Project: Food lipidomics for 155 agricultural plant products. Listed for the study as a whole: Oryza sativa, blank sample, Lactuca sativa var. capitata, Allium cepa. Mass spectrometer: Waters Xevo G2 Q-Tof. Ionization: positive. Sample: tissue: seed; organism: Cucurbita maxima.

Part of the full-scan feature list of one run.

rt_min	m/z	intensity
11.96	267.146	8.4e2
11.97	1057.975	1.9e3
11.97	1021.916	1.8e3
11.97	188.956	1.6e3
11.97	114.092	1.1e3
11.97	1038.912	6.2e2
11.98	1195.120	1.5e3
11.98	876.807	1.1e3
11.98	896.770	9.9e2
11.98	171.150	9.0e2
11.98	1038.894	7.4e2
11.98	978.925	7.3e2
11.98	151.097	6.6e2
11.98	1039.877	3.4e2
11.99	392.287	2.2e3
11.99	1030.979	8.4e2
11.99	371.318	6.8e2
11.99	413.260	6.7e2
11.99	849.773	5.6e2
11.99	1087.009	3.9e2
11.99	718.543	2.9e2
11.99	169.091	2.0e2
12.00	837.768	7.1e2
12.01	193.146	1.2e3
12.01	1045.003	8.2e2
12.01	780.703	6.4e2
12.01	477.372	4.4e2
12.01	897.769	4.1e2
12.01	207.158	4.0e2
12.01	179.074	3.3e2
12.02	241.702	8.6e2
12.02	444.418	6.6e2
12.02	171.133	6.3e2
12.02	428.380	6.0e2
12.02	164.959	3.4e2
12.02	436.338	3.2e2
12.02	769.701	2.9e2
12.02	116.070	2.3e2
12.03	384.346	5.8e2
12.04	838.754	9.4e2
